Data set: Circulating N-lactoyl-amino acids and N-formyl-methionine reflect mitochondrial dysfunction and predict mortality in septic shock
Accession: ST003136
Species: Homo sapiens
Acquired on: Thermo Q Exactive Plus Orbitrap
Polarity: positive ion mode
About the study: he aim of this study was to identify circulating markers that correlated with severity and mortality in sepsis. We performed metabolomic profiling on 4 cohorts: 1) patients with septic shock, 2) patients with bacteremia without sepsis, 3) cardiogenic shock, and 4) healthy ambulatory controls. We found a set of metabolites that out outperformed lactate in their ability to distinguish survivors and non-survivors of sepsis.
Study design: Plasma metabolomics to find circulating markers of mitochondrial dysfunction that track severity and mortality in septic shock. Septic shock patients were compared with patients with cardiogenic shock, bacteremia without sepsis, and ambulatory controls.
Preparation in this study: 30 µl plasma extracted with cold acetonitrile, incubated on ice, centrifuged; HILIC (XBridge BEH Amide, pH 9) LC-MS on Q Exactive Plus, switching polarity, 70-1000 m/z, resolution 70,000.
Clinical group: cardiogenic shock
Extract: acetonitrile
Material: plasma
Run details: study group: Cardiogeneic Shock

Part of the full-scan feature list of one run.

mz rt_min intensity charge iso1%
200.128 4.56 2.1e5 - -
87.026 4.56 2.0e5 - -
430.162 4.56 1.9e5 1 19
144.982 4.56 1.8e5 - -
102.037 4.56 1.7e5 - -
200.997 4.56 1.7e5 - -
251.075 4.56 1.4e5 - -
240.123 4.56 1.4e5 - -
151.055 4.56 1.2e5 - -
220.151 4.56 1.1e5 - -
501.199 4.56 1.1e5 - -
159.065 4.56 1.1e5 - -
251.981 4.56 1.0e5 - -
289.071 4.56 8.4e4 - -
433.071 4.56 8.0e4 - -
365.056 4.56 8.0e4 - -
288.087 4.56 7.9e4 - -
73.076 4.56 7.8e4 - -
89.071 4.56 7.5e4 - -
386.125 4.56 7.4e4 - -
276.026 4.56 7.3e4 - -
209.996 4.56 6.5e4 - -
136.062 4.56 5.6e4 - -
253.978 4.56 5.1e4 - -
457.161 4.56 4.9e4 - -
117.066 4.56 4.8e4 - -
112.076 4.56 4.8e4 - -
279.159 4.56 4.2e4 - -
337.147 4.58 1.2e6 1 18
247.079 4.58 1.2e6 - -
203.053 4.58 9.1e5 - -
262.038 4.58 4.8e5 - -
224.113 4.58 3.5e5 - -
165.014 4.58 3.1e5 - -
306.002 4.58 2.8e5 - -
228.117 4.58 2.2e5 - -
263.053 4.58 2.2e5 - -
163.054 4.58 1.7e5 - -
408.099 4.58 7.6e4 - -
196.986 4.60 3.7e5 - -
156.042 4.62 1.0e6 - -
118.081 4.62 8.7e5 - -
128.954 4.62 6.9e5 - -
260.149 4.62 1.8e5 - -
275.197 4.64 4.4e5 - -
71.073 4.64 2.1e5 - -
273.121 4.64 1.6e5 - -
404.275 4.66 8.4e5 - -
299.137 4.66 5.7e5 - -
262.178 4.66 3.0e5 - -
71.798 4.66 3.0e5 - -
82.065 4.66 2.0e5 - -
328.139 4.66 1.8e5 - -
116.107 4.66 1.7e5 - -
118.790 4.66 1.3e5 - -
117.390 4.66 1.2e5 - -
75.100 4.66 1.0e5 - -
143.163 4.68 6.7e5 - -
200.041 4.68 3.9e5 - -
248.199 4.68 2.1e5 - -
152.068 4.70 1.0e6 - -
145.049 4.70 5.0e5 - -
346.245 4.70 3.2e5 - -
85.040 4.70 2.1e5 - -
144.091 4.72 5.8e5 - -
188.139 4.72 1.7e5 - -
228.010 4.74 6.9e5 - -
433.031 4.74 6.0e5 - -
427.023 4.74 5.5e5 - -
178.086 4.74 5.1e5 - -
233.063 4.74 3.1e5 - -
110.071 4.74 2.9e5 - -
358.113 4.74 2.5e5 - -
377.109 4.74 2.2e5 - -
271.075 4.74 1.5e5 - -
98.096 4.74 1.5e5 - -
349.073 4.74 1.2e5 - -
386.116 4.74 8.2e4 - -
396.069 4.76 1.1e6 - -
95.049 4.76 7.2e5 - -
226.045 4.76 4.7e5 - -
244.079 4.76 4.6e5 - -
177.135 4.76 4.2e5 - -
124.047 4.76 3.7e5 - -
293.057 4.76 3.5e5 - -
277.212 4.76 2.9e5 - -
148.114 4.76 2.7e5 - -
307.026 4.76 2.4e5 - -
348.068 4.76 1.9e5 - -
311.074 4.76 1.1e5 - -
188.071 4.76 8.8e4 - -
108.044 4.76 7.8e4 - -
180.049 4.78 1.2e6 - -
203.053 4.78 8.3e5 - -
134.118 4.78 4.9e5 - -
118.065 4.78 4.2e5 - -
183.078 4.78 2.8e5 - -
121.065 4.78 2.5e5 - -
241.079 4.78 1.8e5 - -
107.049 4.78 1.6e5 - -
201.160 4.78 1.1e5 - -
438.234 4.78 6.2e4 - -
109.065 4.78 6.1e4 - -
721.144 4.80 9.1e5 - -
353.084 4.80 4.6e5 - -
286.128 4.80 4.3e5 - -
137.060 4.80 2.8e5 - -
388.040 4.80 2.2e5 - -
291.105 4.80 2.0e5 - -
122.081 4.82 1.1e6 - -
387.150 4.82 3.9e5 - -
348.129 4.82 3.2e5 - -
246.108 4.82 1.6e5 - -
187.108 4.82 1.5e5 - -
98.035 4.82 9.4e4 - -
94.065 4.82 6.5e4 - -
130.159 4.82 4.5e4 - -
136.043 4.84 1.0e6 - -
373.160 4.84 5.3e5 - -
483.172 4.84 4.2e5 - -
449.176 4.84 2.7e5 - -
147.076 4.84 1.9e5 - -
477.154 4.84 1.9e5 - -
388.135 4.84 1.9e5 - -
459.198 4.84 1.9e5 - -
134.060 4.84 1.5e5 - -
196.108 4.84 1.4e5 - -
118.103 4.84 1.1e5 - -
118.045 4.84 8.9e4 - -
202.119 4.84 7.5e4 - -
97.040 4.84 7.0e4 - -
190.107 4.84 6.9e4 - -
93.022 4.84 6.8e4 - -
87.055 4.84 4.6e4 - -
188.103 4.86 9.0e5 - -
303.191 4.86 7.4e5 - -
497.081 4.86 5.2e5 - -
120.093 4.86 2.6e5 - -
277.176 4.86 2.4e5 - -
159.113 4.86 2.2e5 - -
155.082 4.86 1.9e5 - -
73.078 4.86 1.8e5 - -
201.984 4.86 1.7e5 - -
372.140 4.86 1.5e5 - -
158.998 4.86 1.1e5 - -
161.207 4.86 1.1e5 - -
73.028 4.86 7.3e4 - -
113.060 4.86 7.0e4 - -
115.095 4.86 5.0e4 - -
118.082 4.88 1.1e6 - -
118.083 4.88 9.4e5 - -
120.091 4.88 7.2e5 - -
161.094 4.88 6.5e5 - -
119.084 4.88 6.3e5 - -
74.024 4.88 5.8e5 - -
118.092 4.88 4.4e5 - -
118.043 4.88 3.1e5 - -
100.076 4.88 2.7e5 - -
118.100 4.88 2.0e5 - -
162.050 4.88 2.0e5 - -
118.094 4.88 1.9e5 - -
307.096 4.88 1.3e5 - -
96.081 4.88 1.1e5 - -
219.146 4.88 1.0e5 - -
214.090 4.88 6.4e4 - -
73.076 4.88 5.6e4 - -
493.130 4.90 5.3e5 - -
127.021 4.90 4.3e5 - -
130.050 4.90 2.7e5 - -
127.019 4.90 2.0e5 - -
137.027 4.90 1.7e5 - -
98.035 4.90 1.7e5 - -
850.142 4.90 1.4e5 - -
228.098 4.90 1.3e5 - -
115.061 4.90 1.3e5 - -
140.071 4.90 1.1e5 - -
111.092 4.90 5.4e4 - -
251.037 4.92 1.0e6 - -
773.077 4.92 9.0e5 - -
523.048 4.92 9.0e5 1 14
262.165 4.92 7.1e5 - -
398.033 4.92 7.0e5 - -
294.155 4.92 6.3e5 - -
167.049 4.92 6.0e5 - -
108.011 4.92 5.2e5 - -
104.082 4.92 3.0e5 - -
218.092 4.92 3.0e5 - -
143.049 4.92 2.9e5 - -
273.018 4.92 2.2e5 - -
501.066 4.92 1.5e5 - -
120.102 4.92 1.4e5 - -
400.028 4.92 1.1e5 - -
99.067 4.92 1.0e5 - -
300.175 4.94 3.7e5 - -
795.059 4.94 2.8e5 - -
254.161 4.94 2.7e5 - -
381.106 4.94 2.6e5 - -
114.055 4.94 2.1e5 - -
545.030 4.94 1.7e5 - -
145.134 4.94 1.5e5 - -
